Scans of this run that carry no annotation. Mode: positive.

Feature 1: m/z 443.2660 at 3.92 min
107.0541; 18%
130.1277; 24%
206.1217; 100%
207.1255; 13%
277.1942; 8%
278.1782; 21%
279.1816; 5%
295.2058; 41%
296.2065; 5%

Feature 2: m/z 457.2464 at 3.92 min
107.0541; 19%
126.0960; 28%
143.1221; 14%
144.1064; 30%
206.1217; 100%
207.1246; 16%
229.1582; 40%
291.1755; 16%
292.1584; 19%
309.1839; 51%

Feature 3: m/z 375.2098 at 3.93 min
120.0855; 8%
303.1811; 100%
304.1844; 14%

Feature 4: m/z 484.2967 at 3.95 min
110.0761; 20%
156.0809; 26%
180.1060; 28%
206.1213; 100%
277.1946; 21%
318.2209; 55%
336.2301; 49%
438.2980; 16%
482.2889; 23%
484.3030; 64%

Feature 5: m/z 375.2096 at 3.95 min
81.0755; 4%
107.0889; 5%
109.1050; 4%
120.0855; 7%
147.1226; 6%
159.0957; 5%
303.1808; 100%
304.1837; 12%
317.1999; 4%

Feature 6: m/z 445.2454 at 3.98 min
124.0807; 12%
137.0643; 67%
140.0754; 25%
179.0746; 12%
185.0968; 12%
206.1218; 35%
250.1473; 100%
251.1517; 15%
253.1579; 35%
267.1740; 67%

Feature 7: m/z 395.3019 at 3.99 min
86.1021; 34%
120.0863; 49%
147.0856; 36%
175.0808; 38%
243.1782; 40%
271.1728; 45%
342.2457; 67%
359.2729; 85%
360.2593; 33%
377.2823; 100%

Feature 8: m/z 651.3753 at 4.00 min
264.1268; 61%
282.1372; 39%
311.1788; 44%
339.1736; 38%
341.1893; 64%
359.1997; 100%
369.1839; 49%
377.2104; 40%
387.1943; 70%
500.2784; 35%

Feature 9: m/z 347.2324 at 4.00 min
131.0898; 6%
145.1062; 9%
157.1056; 7%
159.1222; 11%
171.1210; 6%
228.0513; 10%
273.1708; 100%
274.1732; 15%
329.2157; 9%
345.1912; 72%

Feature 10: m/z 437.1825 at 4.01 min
72.0871; 6%
263.0863; 5%
316.0661; 5%
348.0889; 6%
349.0688; 7%
366.1036; 11%
378.1003; 100%
379.1024; 25%
420.1473; 37%
421.1482; 16%

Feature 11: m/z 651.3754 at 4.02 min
264.1268; 63%
282.1371; 44%
311.1784; 51%
339.1736; 44%
341.1887; 72%
359.1998; 100%
369.1843; 53%
377.2102; 41%
387.1944; 72%
482.2674; 35%

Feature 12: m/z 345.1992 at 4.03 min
273.1710; 100%
274.1741; 12%

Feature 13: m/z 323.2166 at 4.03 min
59.0575; 11%
103.0799; 33%
105.0738; 14%
119.0911; 17%
131.0749; 100%
133.1061; 13%
136.0822; 12%
160.0795; 16%
164.0739; 15%
182.1215; 26%

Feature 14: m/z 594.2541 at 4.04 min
126.0265; 16%
208.0682; 25%
227.1469; 16%
335.2401; 75%
336.2433; 21%
353.2504; 20%
460.2540; 62%
461.2572; 18%
478.2649; 100%
479.2684; 30%

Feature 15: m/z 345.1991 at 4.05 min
273.1711; 100%
274.1743; 12%

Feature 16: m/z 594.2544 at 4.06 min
126.0267; 21%
208.0675; 30%
335.2400; 79%
336.2433; 21%
337.2553; 34%
353.2505; 23%
460.2544; 65%
462.2695; 73%
478.2642; 100%
479.2679; 32%

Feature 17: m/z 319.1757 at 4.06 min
124.0806; 6%
134.0646; 21%
135.0726; 8%
148.0802; 100%
149.0848; 12%
166.0906; 61%
176.0749; 15%
194.0853; 69%
195.0888; 7%
259.1485; 7%

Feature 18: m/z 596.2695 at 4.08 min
126.0267; 17%
208.0679; 14%
227.1469; 14%
319.2455; 15%
335.2409; 9%
337.2560; 47%
338.2592; 12%
462.2697; 100%
463.2735; 30%
478.2647; 12%

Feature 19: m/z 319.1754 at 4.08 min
124.0804; 7%
131.0757; 9%
134.0641; 18%
135.0730; 11%
148.0804; 100%
149.0845; 12%
166.0907; 61%
176.0753; 15%
194.0858; 63%
195.0869; 8%

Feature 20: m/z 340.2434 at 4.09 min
103.0807; 56%
105.0749; 9%
111.0846; 9%
130.0702; 32%
131.0747; 100%
132.0798; 10%
136.0779; 9%
164.0758; 18%
182.0847; 20%
273.1701; 10%

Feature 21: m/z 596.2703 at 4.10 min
126.0267; 16%
208.0680; 12%
227.1474; 13%
319.2453; 15%
337.2560; 47%
338.2592; 12%
462.2699; 100%
463.2729; 30%
464.2709; 8%
480.2800; 8%

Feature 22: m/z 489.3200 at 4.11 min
86.1015; 27%
116.0760; 27%
120.0857; 43%
199.1847; 4%
229.1589; 18%
233.1689; 100%
234.1727; 20%
261.1641; 53%
262.1658; 10%
263.1447; 5%

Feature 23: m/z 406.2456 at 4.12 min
86.1030; 26%
100.0808; 25%
112.1167; 37%
126.1310; 13%
127.0893; 10%
136.0806; 7%
169.1373; 65%
197.1383; 7%
213.1636; 100%
214.1706; 11%

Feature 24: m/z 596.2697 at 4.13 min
126.0268; 15%
208.0678; 12%
227.1471; 13%
319.2452; 14%
337.2558; 45%
338.2590; 13%
462.2699; 100%
463.2729; 29%
464.2715; 8%
480.2799; 8%

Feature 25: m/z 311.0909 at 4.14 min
92.0548; 17%
108.0494; 34%
154.0665; 10%
155.0735; 9%
156.0161; 40%
156.0814; 100%
157.0840; 6%
173.0629; 8%
218.0271; 8%
245.1071; 12%

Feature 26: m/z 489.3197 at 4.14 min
86.1014; 28%
116.0753; 27%
120.0855; 54%
229.1589; 25%
233.1689; 100%
234.1709; 21%
261.1631; 55%
262.1665; 9%
345.1467; 12%
349.1436; 9%

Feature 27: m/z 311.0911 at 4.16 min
92.0545; 22%
108.0491; 37%
154.0658; 10%
155.0734; 8%
156.0160; 39%
156.0813; 100%
157.0845; 7%
173.0628; 8%
218.0272; 7%
245.1071; 12%

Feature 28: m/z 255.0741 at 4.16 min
91.0597; 13%
137.0280; 41%
149.0289; 8%
153.0742; 22%
157.0690; 13%
171.0844; 12%
181.0694; 31%
199.0792; 100%
227.0754; 56%
237.0577; 20%

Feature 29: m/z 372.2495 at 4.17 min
85.0337; 58%
119.0902; 27%
121.1068; 15%
133.1057; 27%
144.1058; 40%
147.1220; 100%
157.1059; 61%
165.1315; 28%
175.1163; 100%
193.1264; 82%

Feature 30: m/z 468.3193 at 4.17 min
110.0760; 46%
156.0811; 100%
157.0849; 8%
180.1053; 7%
285.1635; 7%
343.1663; 7%
344.1757; 34%
345.1825; 32%
346.1848; 5%
466.2908; 9%

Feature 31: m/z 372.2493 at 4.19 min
85.0343; 81%
105.0748; 20%
119.0900; 24%
121.1056; 20%
133.1065; 37%
147.1215; 100%
157.1057; 43%
165.1326; 34%
175.1153; 88%
193.1266; 64%

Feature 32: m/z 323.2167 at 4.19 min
83.0913; 15%
108.0857; 59%
126.0960; 31%
136.0802; 68%
150.0958; 100%
151.0999; 12%
168.1062; 61%
178.0902; 41%
196.1007; 24%
233.1666; 14%

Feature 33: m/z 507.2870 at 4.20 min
126.0273; 46%
144.1067; 15%
175.1526; 22%
185.1364; 17%
203.1467; 28%
221.1569; 53%
381.2809; 16%
382.2614; 100%
383.2648; 32%
435.2582; 35%

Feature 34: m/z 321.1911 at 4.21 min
83.0914; 17%
108.0860; 100%
126.0963; 33%
136.0805; 94%
148.0793; 25%
150.0957; 98%
166.0905; 18%
168.1069; 74%
178.0897; 35%
196.1024; 26%

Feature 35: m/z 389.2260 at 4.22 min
317.1972; 100%
318.2002; 13%
331.2145; 8%

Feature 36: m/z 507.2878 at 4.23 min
85.0326; 25%
126.0268; 39%
144.1078; 16%
175.1548; 21%
180.1060; 21%
185.1359; 26%
221.1584; 39%
382.2634; 100%
383.2643; 24%
435.2607; 54%

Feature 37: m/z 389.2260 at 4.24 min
109.1057; 6%
123.0835; 5%
123.1202; 5%
130.0700; 8%
135.1215; 6%
161.0646; 5%
244.0455; 6%
317.1963; 100%
318.1989; 17%
331.2125; 15%

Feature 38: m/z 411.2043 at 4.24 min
117.0377; 5%
145.0333; 35%
147.0485; 41%
148.0521; 5%
177.0590; 100%
178.0629; 11%
218.1223; 4%
235.1484; 7%
265.1586; 6%

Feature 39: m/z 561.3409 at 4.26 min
116.0751; 6%
192.1061; 100%
193.1097; 13%
229.1590; 10%
240.1635; 4%
305.1892; 37%
306.1931; 6%
333.1836; 24%
334.1875; 6%

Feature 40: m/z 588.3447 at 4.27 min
86.1020; 74%
120.0853; 89%
175.1235; 16%
177.1069; 19%
199.1121; 28%
199.1845; 100%
227.1075; 38%
227.1795; 40%
297.1480; 49%
344.1768; 19%

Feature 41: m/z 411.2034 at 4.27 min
85.0335; 6%
117.0378; 5%
123.0492; 17%
145.0332; 36%
147.0486; 43%
149.0635; 8%
177.0590; 100%
178.0625; 11%
235.1468; 10%
249.1532; 16%

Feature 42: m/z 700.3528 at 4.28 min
301.1580; 9%
450.1711; 100%
451.1780; 65%
452.1782; 19%
573.2392; 19%
574.2458; 16%
575.2540; 37%
576.2610; 32%
577.2629; 11%
698.3240; 71%

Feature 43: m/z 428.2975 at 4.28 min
85.0350; 7%
103.0810; 24%
130.0694; 9%
131.0747; 100%
132.0803; 8%
147.1238; 7%
149.1376; 14%
159.0963; 10%
180.1066; 9%
384.2787; 26%

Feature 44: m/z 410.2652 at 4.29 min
85.0339; 69%
123.0485; 100%
144.1070; 18%
147.0487; 10%
149.0645; 22%
163.0803; 22%
177.0593; 15%
221.1572; 25%
249.1525; 82%
351.1843; 21%

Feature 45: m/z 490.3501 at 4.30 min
85.0337; 53%
86.1017; 43%
144.1064; 29%
185.1698; 86%
213.1639; 54%
247.2102; 22%
265.2205; 33%
275.2056; 42%
279.1724; 37%
293.2146; 100%

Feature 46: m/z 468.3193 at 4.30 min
110.0763; 50%
156.0813; 100%
157.0839; 7%
180.1063; 6%
422.3051; 12%

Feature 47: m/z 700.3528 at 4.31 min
301.1573; 7%
450.1713; 100%
451.1768; 42%
452.1780; 13%
573.2404; 24%
574.2447; 18%
575.2535; 16%
576.2619; 11%
577.2687; 11%
698.3228; 81%

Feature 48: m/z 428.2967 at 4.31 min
85.0333; 12%
86.1026; 13%
103.0803; 12%
120.0839; 13%
131.0746; 100%
147.1210; 10%
149.1375; 20%
159.0966; 10%
361.2231; 14%
384.2809; 15%

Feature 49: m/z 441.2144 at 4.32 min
145.0331; 31%
177.0589; 100%
178.0624; 11%
265.1581; 9%

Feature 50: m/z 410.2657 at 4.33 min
85.0344; 55%
123.0488; 100%
145.0337; 25%
147.0486; 33%
149.0626; 27%
163.0793; 21%
177.0582; 54%
249.1518; 89%
392.3303; 23%
408.2777; 31%

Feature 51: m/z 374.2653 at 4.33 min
85.0338; 100%
144.1064; 22%
149.1372; 44%
167.1471; 40%
213.1517; 15%
231.1635; 73%
232.1659; 9%
269.1784; 46%
297.1729; 17%
315.1833; 17%

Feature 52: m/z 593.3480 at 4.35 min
343.1683; 100%
344.1750; 95%
345.1786; 21%
466.2354; 6%
467.2423; 5%
468.2512; 25%
469.2576; 20%
470.2618; 6%
591.3193; 14%

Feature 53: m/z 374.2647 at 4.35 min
85.0338; 100%
144.1060; 25%
149.1365; 43%
159.1231; 10%
167.1471; 29%
213.1531; 11%
231.1624; 52%
269.1784; 43%
297.1721; 11%
315.1839; 14%

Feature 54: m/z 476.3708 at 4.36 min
81.0757; 10%
85.0335; 36%
95.0910; 13%
109.1058; 13%
135.1217; 11%
144.1066; 16%
261.2262; 11%
279.2368; 22%
405.2485; 100%
406.2512; 18%

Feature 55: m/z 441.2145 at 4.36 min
131.0739; 5%
145.0330; 36%
149.0645; 4%
177.0593; 100%
178.0619; 13%
251.1828; 6%
265.1586; 7%
269.1927; 13%

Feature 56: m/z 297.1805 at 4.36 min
110.0648; 32%
124.0805; 50%
125.0868; 30%
126.0955; 22%
164.0755; 43%
211.1267; 42%
212.1328; 23%
225.1426; 23%
270.1387; 21%
285.1622; 100%

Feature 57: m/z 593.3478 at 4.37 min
343.1683; 100%
344.1744; 67%
345.1781; 14%
466.2356; 7%
467.2424; 8%
468.2507; 14%
469.2574; 11%
470.2632; 4%
591.3193; 24%

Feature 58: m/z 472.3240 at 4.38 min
85.0331; 10%
103.0799; 19%
121.1048; 9%
131.0748; 100%
156.0798; 20%
164.0735; 11%
180.1065; 42%
405.2487; 23%
469.3110; 19%
472.3267; 10%

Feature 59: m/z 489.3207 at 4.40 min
86.1016; 31%
116.0750; 25%
120.0853; 54%
121.0884; 5%
229.1588; 17%
233.1685; 100%
234.1712; 18%
261.1635; 43%
262.1671; 9%

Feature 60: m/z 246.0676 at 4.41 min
182.0644; 12%
184.0786; 5%
194.0646; 7%
204.0511; 6%
212.0740; 11%
213.0813; 5%
228.0517; 100%
229.0562; 10%
230.0475; 4%
246.0640; 6%

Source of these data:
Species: Mus musculus
MS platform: impact
This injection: extract: 50% methanol; infection phase: post; time: day 35 post-infection; material: feces; latitude and longitude as deposited: 32.84 N, 117.26 W; health: Chagas disease (infected); method: LC-MS C18 positive ESI, maXis Impact; treatment: Trypanosoma cruzi infection (CL+Luc)
Accession: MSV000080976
